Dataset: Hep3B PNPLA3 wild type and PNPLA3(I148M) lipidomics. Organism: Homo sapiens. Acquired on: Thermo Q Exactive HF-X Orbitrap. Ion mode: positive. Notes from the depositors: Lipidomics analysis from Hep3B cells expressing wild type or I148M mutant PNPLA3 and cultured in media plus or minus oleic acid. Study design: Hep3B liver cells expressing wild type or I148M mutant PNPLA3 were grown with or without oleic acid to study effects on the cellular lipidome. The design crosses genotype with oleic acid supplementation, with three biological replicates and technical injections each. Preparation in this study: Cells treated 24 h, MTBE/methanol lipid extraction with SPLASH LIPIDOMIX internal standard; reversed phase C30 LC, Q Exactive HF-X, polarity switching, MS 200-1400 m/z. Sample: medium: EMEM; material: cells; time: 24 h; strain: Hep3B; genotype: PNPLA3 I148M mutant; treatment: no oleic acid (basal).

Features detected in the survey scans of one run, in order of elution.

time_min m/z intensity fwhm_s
12.15 713.655 3.1e6 9
12.15 1306.063 1.1e6 10
12.15 639.534 8.2e5 9
12.15 849.620 7.7e5 23
12.15 797.632 5.6e5 12
12.15 1485.070 5.3e5 4
12.16 613.519 5.8e6 7
12.16 1098.013 5.1e6 6
12.16 264.268 3.0e6 8
12.16 502.498 2.6e6 7
12.16 1500.096 1.4e6 10
12.16 1508.066 1.3e6 5
12.16 668.617 1.2e6 25
12.16 657.593 1.2e6 22
12.16 1564.124 1.0e6 22
12.16 1076.032 9.6e5 5
12.16 1370.093 8.3e5 3
12.16 1332.080 7.6e5 4
12.16 282.279 7.5e5 9
12.16 438.379 6.8e5 21
12.16 788.595 6.5e5 15
12.16 1520.070 6.5e5 6
12.16 1292.049 6.3e5 3
12.16 704.630 5.5e5 20
12.16 1510.080 5.3e5 6
12.18 582.557 2.0e6 8
12.18 576.475 1.7e6 7
12.18 482.405 1.3e6 32
12.18 1345.082 8.8e5 7
12.18 609.523 8.1e5 8
12.18 571.461 7.3e5 31
12.18 764.522 7.0e5 13
12.18 703.655 6.0e5 24
12.18 686.201 5.0e5 7
12.19 658.510 1.4e6 61
12.19 565.519 6.1e5 8
12.21 864.575 2.7e6 9
12.22 719.608 1.6e6 13
12.22 693.686 9.1e5 6
12.22 708.548 7.8e5 27
12.22 526.519 7.1e5 7
12.22 852.507 6.8e5 11
12.22 1568.085 6.7e5 5
12.22 452.394 6.1e5 21
12.22 719.648 5.9e5 18
12.24 918.607 2.6e6 6
12.24 901.578 8.5e5 5
12.25 591.534 2.3e6 16
12.25 641.549 1.8e6 6
12.25 860.540 5.8e5 9
12.25 629.503 4.9e5 18
12.26 886.632 3.8e6 12
12.26 683.608 1.5e6 28
12.26 720.610 6.1e5 10
12.26 894.605 5.1e5 4
12.28 702.651 1.0e6 40
12.28 1628.109 7.5e5 9
12.29 836.544 4.3e6 15
12.29 665.655 2.1e6 24
12.29 667.613 1.6e6 23
12.29 772.647 1.3e6 5
12.29 665.598 1.2e6 19
12.29 718.645 1.1e6 22
12.29 804.551 1.0e6 9
12.29 556.442 1.0e6 25
12.29 615.486 6.9e5 19
12.29 803.562 5.6e5 11
12.29 858.523 5.5e5 9
12.29 700.606 5.5e5 15
12.29 785.625 5.3e5 7
12.29 802.605 5.0e5 13
12.31 820.580 2.9e6 12
12.31 526.431 1.8e6 33
12.31 745.655 1.7e6 18
12.31 714.658 1.3e6 12
12.31 743.577 1.1e6 17
12.31 704.555 1.1e6 10
12.31 684.611 8.7e5 26
12.31 666.601 8.5e5 13
12.31 848.555 7.9e5 13
12.31 659.513 6.4e5 19
12.31 658.596 5.6e5 18
12.31 804.605 5.3e5 6
12.32 844.584 2.4e6 8
12.32 729.661 1.2e6 14
12.32 600.467 1.2e6 32
12.32 772.667 8.4e5 12
12.32 766.345 5.8e5 19
12.34 723.601 1.8e6 21
12.34 784.650 1.2e6 6
12.34 666.658 9.1e5 30
12.34 672.525 7.2e5 27
12.35 681.650 4.8e6 29
12.35 742.574 2.0e6 15
12.35 570.457 1.8e6 32
12.35 614.483 1.7e6 46
12.35 707.605 1.0e6 22
12.35 802.560 1.0e6 18
12.35 828.621 9.3e5 14
12.35 512.415 8.8e5 31
12.35 866.587 5.4e5 8
12.35 803.895 5.2e5 10
12.37 800.607 5.6e6 16
12.37 687.631 1.3e6 26
12.37 702.536 1.1e6 34
12.37 608.525 5.6e5 4
12.38 832.582 7.1e6 36
12.38 768.590 6.8e6 12
12.38 274.274 1.4e6 23
12.38 699.603 1.1e6 22
12.38 752.522 8.3e5 5
12.38 700.527 7.2e5 8
12.40 584.473 1.1e6 38
12.40 540.447 1.0e6 24
12.40 810.531 9.3e5 9
12.40 628.499 8.8e5 36
12.40 496.421 8.6e5 21
12.40 810.689 6.9e5 11
12.40 723.510 6.1e5 26
12.41 718.573 4.6e6 19
12.41 882.598 1.3e6 5
12.41 227.070 1.1e6 40
12.41 784.500 9.5e5 8
12.41 854.637 6.8e5 11
12.41 810.511 6.4e5 9
12.41 705.559 5.5e5 11
12.41 1541.134 5.1e5 7
12.43 771.565 1.1e6 6
12.43 586.517 9.1e5 4
12.43 745.594 7.5e5 10
12.43 313.321 6.1e5 23
12.43 590.523 5.8e5 5
12.44 468.389 5.9e5 24
12.46 856.582 6.8e6 4
12.46 858.596 3.6e6 7
12.46 546.524 2.8e6 6
12.46 564.534 2.7e6 6
12.46 915.595 2.5e6 5
12.46 828.575 1.3e6 8
12.46 726.542 9.7e5 7
12.46 1540.132 6.6e5 9
12.47 655.565 6.0e6 5
12.47 772.524 2.2e6 6
12.47 744.588 1.4e6 15
12.47 601.518 1.4e6 7
12.47 780.589 1.0e6 7
12.47 824.539 7.7e5 4
12.47 725.857 7.2e5 6
12.47 737.424 5.7e5 5
12.49 740.422 4.0e6 6
12.49 1568.159 2.3e6 5
12.49 741.437 1.8e6 5
12.49 729.777 1.7e6 5
12.49 757.622 1.4e6 7
12.50 734.631 6.0e6 7
12.50 728.784 4.3e6 9
12.50 718.537 2.0e6 9
12.52 1502.118 1.9e6 4
12.53 889.579 4.6e6 6
12.53 1596.192 4.2e6 6
12.53 1594.176 2.5e6 9
12.53 1624.142 2.2e6 4
12.53 1516.128 2.1e6 4
12.53 1506.141 2.0e6 6
12.53 734.204 1.7e6 9
12.53 1651.164 1.4e6 4
12.53 632.524 1.2e6 5
12.55 1542.142 2.8e6 12
12.55 1139.358 1.6e6 4
12.56 1649.156 2.6e6 4
12.57 760.456 4.6e6 8
12.57 214.491 4.0e6 13
12.57 1138.856 2.7e6 4
12.57 1518.645 1.6e6 5
12.59 767.772 4.4e6 10
12.59 755.478 4.3e6 11
12.59 1526.116 2.2e6 5
12.59 302.789 1.5e6 24
12.60 1531.650 2.6e6 13
12.60 761.739 2.0e6 11
12.60 1525.174 1.3e6 5
12.62 1578.148 3.3e6 8
12.62 1151.866 2.5e6 13
12.62 761.965 2.5e6 7
12.65 651.535 5.5e6 9
12.65 1524.175 5.0e6 10
12.65 760.433 3.9e6 7
12.65 824.616 3.5e6 25
12.65 792.508 1.8e6 7
12.65 302.793 1.5e6 15
12.66 772.075 2.9e6 11
12.66 1913.456 1.6e6 6
12.66 728.604 1.4e6 5
12.68 760.690 7.1e6 18
12.68 760.974 4.3e6 5
12.68 1164.873 2.6e6 11
12.68 798.540 2.5e6 27
12.68 1543.148 2.5e6 18
12.68 1532.654 2.2e6 15
12.68 1152.866 1.8e6 6
